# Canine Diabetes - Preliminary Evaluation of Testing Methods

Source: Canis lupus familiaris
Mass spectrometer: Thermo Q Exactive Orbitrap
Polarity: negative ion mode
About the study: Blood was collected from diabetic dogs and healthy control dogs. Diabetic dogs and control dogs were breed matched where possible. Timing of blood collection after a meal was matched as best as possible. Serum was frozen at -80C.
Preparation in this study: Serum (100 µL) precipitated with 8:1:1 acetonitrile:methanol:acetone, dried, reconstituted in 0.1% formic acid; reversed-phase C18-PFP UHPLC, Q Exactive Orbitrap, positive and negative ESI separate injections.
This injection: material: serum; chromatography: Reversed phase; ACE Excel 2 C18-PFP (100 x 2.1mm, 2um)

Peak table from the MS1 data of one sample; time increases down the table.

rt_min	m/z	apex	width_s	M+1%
5.33	303.0696	2.2e5	8	13
5.34	89.0749	1.9e5	3	-
5.35	88.8993	1.6e5	2	-
5.35	325.0774	2.7e5	7	17
5.35	347.0593	1.4e5	7	-
5.35	89.0769	1.0e5	3	-
5.36	100.9879	1.6e5	24	-
5.37	89.0097	2.6e5	6	-
5.38	92.0066	1.6e5	1	-
5.40	88.8992	1.3e5	2	-
5.40	89.0751	1.7e5	1	-
5.41	89.0767	9.3e4	2	-
5.42	128.9805	1.0e5	218	-
5.45	88.9668	1.5e5	1	-
5.46	89.0097	2.4e5	5	-
5.49	89.0751	1.2e5	1	-
5.50	88.8990	9.2e4	3	-
5.50	88.9011	8.5e4	2	-
5.53	89.0103	2.2e5	4	-
5.53	418.9028	2.0e5	108	-
5.53	89.0750	1.7e5	3	-
5.54	88.8992	1.7e5	2	-
5.56	88.9654	2.4e5	8	-
5.58	221.0682	8.4e4	8	-
5.60	89.0098	2.3e5	12	-
5.62	92.0066	1.8e5	1	-
5.62	88.9655	2.3e5	5	-
5.63	145.0506	1.6e5	9	-
5.64	92.0066	1.6e5	3	-
5.68	89.0750	1.7e5	2	-
5.68	88.8990	1.2e5	2	-
5.69	88.9653	2.1e5	3	-
5.69	89.0766	1.2e5	1	-
5.69	88.9007	1.1e5	2	-
5.73	100.9879	1.2e5	2	-
5.74	92.0066	1.8e5	5	-
5.74	88.9655	2.2e5	5	-
5.75	87.0449	1.2e5	5	-
5.75	247.0130	8.8e4	6	-
5.76	185.0430	2.3e5	5	-
5.77	89.0109	1.7e5	3	-
5.80	89.0749	1.3e5	2	-
5.80	88.8989	1.0e5	2	-
5.81	88.9011	9.5e4	2	-
5.81	92.0066	1.8e5	5	-
5.81	89.0755	1.4e5	2	-
5.83	100.9879	1.2e5	6	-
5.84	88.8995	1.1e5	2	-
5.84	288.0521	9.8e4	5	-
5.85	92.0250	9.4e4	8	-
5.85	221.0683	1.5e5	5	13
5.86	245.1140	4.6e5	4	-
5.87	88.8992	9.6e4	1	-
5.88	221.0100	1.9e5	12	-
5.88	335.1095	9.4e4	4	-
5.88	79.9566	7.9e4	2	-
5.88	100.9878	1.2e5	2	-
5.89	264.0545	1.2e5	7	-
5.92	71.0495	9.8e4	2	-
5.92	79.9566	9.5e4	5	-
5.92	89.0749	1.0e5	2	-
5.93	155.0184	4.3e5	11	-
5.93	88.8993	1.1e5	2	-
5.93	264.9997	2.3e5	11	-
5.93	100.9878	1.0e5	2	-
5.94	160.8420	4.5e5	16	-
5.95	229.0327	4.7e5	5	9
5.95	154.0263	4.5e5	11	-
5.95	162.8390	4.5e5	16	-
5.95	291.0034	1.6e5	5	-
5.95	157.0479	1.0e5	5	-
5.95	186.0463	7.9e4	5	-
5.95	257.1005	3.2e5	3	12
5.95	253.0305	9.4e4	5	11
5.95	243.1041	9.3e4	4	-
5.96	161.0455	3.8e5	6	-
5.96	273.1455	1.6e5	2	14
5.96	155.0268	8.0e4	10	-
5.96	115.0401	2.7e5	6	8
5.96	71.0495	2.0e5	3	-
5.97	247.0132	3.8e5	5	10
5.97	175.0141	2.3e5	5	-
5.97	119.0596	1.8e5	5	-
5.97	176.0385	1.6e5	4	-
5.97	293.0674	1.0e5	4	-
5.97	177.0112	8.4e4	5	-
5.98	316.0783	2.2e5	3	-
5.98	164.8360	1.4e5	16	-
5.99	88.8991	9.4e4	3	-
5.99	79.9566	7.9e4	4	-
6.00	131.0349	2.2e5	6	-
6.00	89.0752	1.2e5	2	-
6.00	264.0909	1.5e5	3	13
6.02	84.0087	3.2e5	15	-
6.02	172.1091	1.5e5	2	-
6.09	441.0209	8.3e4	3	-
6.09	403.0480	1.1e5	4	-
6.10	330.0696	8.8e4	2	-
6.10	476.1450	8.3e4	2	23
6.10	379.0506	5.9e5	3	18
6.10	557.1359	5.1e5	2	28
6.10	269.0891	3.7e5	3	13
6.10	368.0845	2.4e5	2	13
6.10	803.2348	2.3e5	1	52
6.10	365.0506	2.2e5	3	13
6.10	325.0320	2.1e5	3	14
6.10	381.0671	1.9e5	3	16
6.10	571.1306	1.7e5	2	29
6.10	209.0681	1.5e5	6	-
6.10	619.1063	1.4e5	2	28
6.10	365.0848	1.1e5	3	-
6.10	825.2179	8.7e4	2	44
6.10	397.0311	3.4e5	3	15
6.10	625.1530	2.8e5	2	33
6.10	311.0630	1.4e5	2	9
6.11	92.0066	1.9e5	16	-
6.11	403.0742	1.1e5	2	21
6.11	413.0031	7.9e4	3	-
6.11	115.0148	8.8e4	85	-
6.11	326.1108	8.7e4	2	13
6.11	210.0607	7.8e4	5	-
6.11	372.1157	1.5e5	2	15
6.11	146.0096	1.4e5	44	-
6.12	500.1819	2.0e5	2	28
6.12	590.1771	1.9e5	2	36
6.12	148.0251	1.6e5	48	-
6.12	155.0099	1.1e5	35	-
6.13	160.0256	1.1e5	12	-
6.13	218.0854	2.5e5	3	12
6.13	92.0250	1.8e5	15	9
6.13	130.0509	1.6e5	3	-
6.14	176.0386	3.2e5	3	-
6.14	201.0151	8.7e4	37	-
6.14	322.0963	1.1e5	3	16
6.14	149.0090	8.4e4	42	-
6.14	89.0097	1.4e5	8	-
6.14	88.9667	1.1e5	2	-
6.15	92.0250	1.9e5	2	-
6.15	220.0648	9.1e4	3	19
6.17	162.8391	3.6e5	12	-
6.17	298.9166	1.5e5	3	16
6.17	160.8420	4.0e5	12	-
6.18	103.0146	1.5e5	96	-
6.18	89.0113	9.4e4	2	-
6.19	92.0250	1.7e5	1	-
6.19	88.9650	1.5e5	3	-
6.19	89.0752	1.1e5	2	-
6.20	159.0662	3.5e5	3	8
6.20	142.0873	2.6e5	3	-
6.20	181.0367	2.0e5	3	-
6.20	88.8990	1.1e5	2	-
6.20	158.0094	9.7e4	42	-
6.20	97.0655	8.2e4	3	-
6.21	169.0982	3.4e5	3	9
6.21	222.9356	8.1e4	12	-
6.21	148.9545	1.8e5	6	-
6.21	162.0231	1.2e5	2	-
6.21	275.0709	1.1e5	2	21
6.22	133.0143	4.0e5	5	5
6.22	210.9722	1.1e5	4	-
6.22	138.0309	2.3e5	16	-
6.22	226.0722	1.4e5	4	-
6.22	362.0169	1.4e5	5	-
6.22	117.0193	1.3e5	7	-
6.22	100.9879	9.0e4	15	-
6.22	103.0034	3.9e5	55	5
6.22	114.0196	3.1e5	77	6
6.22	97.0040	3.0e5	5	-
6.22	170.0918	3.0e5	4	-
6.22	180.0666	2.9e5	4	12
6.22	316.0671	2.4e5	4	15
6.22	289.9443	1.1e5	5	-
6.22	413.1028	8.8e4	4	-
6.22	429.0751	8.5e4	4	25
6.22	564.1930	8.1e4	4	-
6.22	86.0243	8.1e4	79	-
6.23	132.9950	2.4e5	4	-
6.23	92.0066	1.8e5	10	-
6.23	127.9992	7.8e4	37	-
6.23	318.0607	4.2e5	2	11
6.23	350.0717	3.7e5	2	16
6.23	300.0466	1.8e5	5	-
6.23	188.9863	1.4e5	6	9
6.23	338.0194	1.1e5	5	-
6.23	394.0612	8.4e4	2	-
6.23	601.1523	8.3e4	2	-
6.24	247.0755	1.6e5	2	13
6.24	295.0328	1.0e5	4	-
6.24	130.0146	6.0e5	62	6
6.24	215.0321	1.2e5	6	-
6.24	218.9967	1.9e5	5	10
6.25	144.0302	1.2e5	54	-
6.25	187.0359	1.0e5	49	-
6.25	112.0040	2.0e5	61	-
6.25	157.0254	1.5e5	62	-
6.25	171.0411	1.4e5	55	-
6.25	142.0146	1.1e5	51	-
6.25	98.0244	2.2e5	27	-
6.25	118.0145	2.0e5	87	-
6.25	102.0195	1.4e5	84	-
6.25	115.9989	9.0e4	48	-
6.25	299.9732	7.9e4	5	-
6.26	92.0250	2.1e5	8	-
6.26	310.0019	1.5e5	6	-
6.26	96.0088	1.2e5	81	-
6.26	139.0149	1.2e5	66	-
6.26	132.0302	1.8e5	72	-
6.27	236.0597	1.0e5	8	-
6.29	185.0430	2.7e5	4	-
6.29	246.0981	3.7e5	2	13
6.29	247.0129	8.8e4	4	-
6.30	141.0194	3.8e5	3	6
6.30	209.0067	8.5e4	3	-
6.32	305.0544	1.7e5	2	15
6.32	315.0833	1.7e5	2	14
6.32	88.9653	1.2e5	11	-
6.32	137.0356	1.7e5	70	-
6.33	206.0855	9.3e4	2	-
6.35	206.9968	2.0e5	5	8
6.35	92.0066	1.7e5	9	-
6.35	232.0825	1.0e5	2	-
6.36	368.0708	6.6e5	2	13
6.36	390.0789	6.1e5	2	16
6.36	346.0890	4.0e5	2	15
6.36	412.0606	2.6e5	2	17
6.36	426.1519	2.3e5	2	20
6.36	256.0938	1.3e5	2	-
6.36	89.0099	1.1e5	14	-
6.36	601.1744	1.0e5	1	29
6.36	344.0730	8.2e4	2	-
6.36	329.0620	7.8e4	2	21
6.37	326.1244	1.5e5	3	18
6.37	227.0650	8.5e4	3	-
6.37	116.0716	6.4e5	3	5
6.37	92.0250	1.9e5	3	-
6.38	159.0774	6.7e5	3	7
6.39	89.0752	8.7e4	3	-
6.39	210.0771	3.2e5	2	11
6.40	169.0254	1.3e5	57	-
6.41	220.0648	1.6e5	4	-
6.41	333.0827	9.0e4	2	21
6.42	139.0513	9.3e4	2	-
6.42	130.0873	1.4e5	2	-
6.44	198.9363	1.4e5	65	-
6.47	92.0250	2.1e5	18	-
6.47	84.0087	4.6e5	78	-
6.48	92.0066	1.9e5	7	-
6.49	253.0829	3.5e5	3	12
6.49	190.0509	3.2e5	3	11
6.49	275.0658	1.7e5	2	14
6.50	153.0305	1.1e5	68	-
6.50	173.0455	2.6e5	3	7
6.50	126.0197	8.9e4	74	-
6.51	158.0823	8.5e4	2	-
6.51	200.1292	2.3e5	2	10
6.51	88.9654	1.0e5	6	-
6.51	275.0544	2.8e5	2	9
6.51	239.0785	1.7e5	2	9
6.53	131.0350	1.1e5	5	-
6.55	263.1068	1.3e5	2	-
6.56	283.0682	1.3e5	2	-
6.57	180.0666	1.3e5	2	10
6.58	206.0855	1.2e5	2	12
6.58	303.0833	1.6e5	2	11
6.58	293.0545	1.4e5	2	11
6.59	88.9650	8.9e4	7	-
6.61	188.0928	9.5e4	3	-
6.62	92.0066	1.8e5	6	-
6.62	159.0663	9.2e4	2	-
6.62	142.0873	3.6e5	3	9
6.62	286.0908	1.4e5	2	11
6.63	169.0982	4.8e5	3	10
6.63	308.0987	1.3e5	2	-
6.63	141.0557	6.2e5	2	7
6.66	219.0775	1.5e5	2	16
6.67	216.0876	9.4e4	2	-
6.68	149.0280	9.0e4	3	-
6.68	289.0864	9.7e4	5	15
6.69	396.1144	1.0e5	2	16
6.69	250.9688	8.8e4	3	-
6.73	225.0880	2.9e5	3	11
6.73	327.0945	2.7e5	2	14
6.73	317.0655	1.3e5	1	-
6.73	268.1165	2.8e5	2	12
6.73	214.1084	1.8e5	2	10
6.73	365.1354	1.2e5	2	21
6.73	330.0869	1.0e5	2	15
6.75	212.0540	8.1e4	3	-
6.75	343.0893	2.7e5	2	13
6.75	123.0201	1.5e5	93	-
6.75	216.0877	8.6e4	2	-
6.75	143.0713	2.1e5	2	-
6.77	98.0245	2.4e5	32	-
6.77	92.0066	1.8e5	4	-
6.77	99.0197	1.7e5	74	-
6.77	207.0873	8.1e4	2	-
6.78	143.0462	8.0e4	69	-
6.78	107.0249	1.8e5	82	-
6.78	127.0150	1.3e5	304	-
6.78	265.0827	1.2e5	2	15
6.79	113.0355	2.3e5	94	-
6.79	111.0199	2.1e5	98	-
6.79	89.0238	2.8e5	149	-
6.79	92.0250	2.1e5	8	-
6.79	261.9847	1.1e5	2	-
6.80	235.0724	1.4e5	2	19
6.80	187.1087	1.1e5	2	-
6.81	284.0886	2.6e5	2	13
6.81	330.0942	1.9e5	2	16
6.82	92.0066	1.8e5	5	-
6.83	229.1556	2.0e5	2	12
6.83	245.1141	5.1e5	2	11
6.83	227.1037	1.6e5	2	10
6.83	155.0462	9.0e4	65	-
6.83	95.0247	7.8e4	67	-
6.84	290.0340	2.8e5	2	11
6.84	157.0506	2.4e5	2	-
6.84	92.0250	1.9e5	5	-
6.85	187.0142	2.3e5	5	-
6.85	98.0244	2.0e5	1	-
6.85	115.0764	1.1e5	5	-
6.86	131.0713	6.8e5	6	7
6.86	186.0771	1.7e5	5	-
6.86	219.0875	1.2e5	6	-
6.86	227.9973	7.9e4	2	-
6.86	259.0134	3.6e5	5	10
6.86	265.0304	1.5e5	5	-
6.86	241.0329	1.2e5	5	-
6.86	243.0483	8.4e4	5	-
6.86	288.0182	2.0e5	4	11
6.86	281.1006	1.2e5	3	-
6.86	287.0384	1.0e5	5	-
6.86	238.0754	8.8e4	3	-
6.87	98.0244	2.0e5	2	-
6.87	222.9741	9.7e4	3	-
6.87	327.0009	9.2e4	5	-
6.87	219.0774	1.4e5	2	16
6.87	131.0596	1.3e5	5	-
6.87	159.0663	1.2e5	6	-
6.88	470.1514	2.6e5	2	22
6.88	448.1436	2.0e5	2	20
6.88	233.0120	1.6e5	2	-
6.89	341.0845	2.6e5	3	13
6.89	92.0066	1.9e5	3	-
6.91	203.0019	2.1e5	4	9
6.91	135.0313	1.9e5	3	-
6.91	127.0402	1.6e5	3	-
6.92	89.9910	3.3e5	24	-
6.93	218.0491	9.2e4	2	26
6.93	303.0720	1.9e5	2	13
6.94	205.0729	3.2e5	2	8
6.94	291.1085	5.9e5	2	13
6.94	176.0387	2.4e5	3	-
6.94	181.0507	2.3e5	2	-
6.95	141.0306	3.0e5	90	-
6.95	125.0357	2.2e5	98	7
6.95	92.0066	1.7e5	2	-
6.95	108.0202	1.1e5	70	-
6.95	129.0307	1.0e5	29	-
6.95	252.9845	4.2e5	2	9
6.95	98.0245	2.1e5	26	-
6.96	222.9740	3.6e5	3	7
6.96	229.1192	4.5e5	2	11
6.97	163.0434	5.5e5	2	18
6.97	119.0536	9.7e4	2	-
6.97	174.0561	7.9e4	2	-
6.97	92.0250	1.9e5	10	-
6.97	309.1087	1.2e5	2	17
6.99	303.0720	2.2e5	2	13
7.01	279.0984	2.3e5	2	17
7.01	335.0442	5.2e5	2	13
7.01	189.9900	1.1e5	7	18
7.03	151.0261	8.0e4	2	-
7.04	310.1156	2.4e5	2	15
7.04	366.0828	1.2e5	2	17
7.04	167.0325	9.4e4	2	-
7.05	413.1663	8.1e4	2	21
7.06	92.0066	1.8e5	7	-
7.06	306.1194	2.0e5	2	13
7.06	291.1086	1.2e5	3	-
7.06	296.0901	8.2e4	2	-
7.08	276.0488	2.4e5	2	13
7.08	92.0250	1.7e5	2	-
7.08	335.0442	5.2e5	2	13
7.08	248.9603	1.0e5	61	-
7.09	307.1034	3.9e5	2	12
7.09	275.0886	1.6e5	2	13
7.10	116.0717	3.4e5	2	6
7.10	226.0697	5.3e5	2	9
7.10	216.0409	1.2e5	2	-
7.10	294.0572	8.5e4	2	-
7.11	227.1036	1.7e5	3	12
7.11	288.0400	1.6e5	2	-
7.11	233.0122	1.3e5	3	-
7.11	185.0455	7.9e4	2	-
7.11	92.0066	1.8e5	6	-
7.12	92.0250	1.7e5	6	-
7.12	259.0756	1.3e5	2	15
7.12	162.0231	1.5e5	2	11
7.13	303.0719	1.1e5	2	-
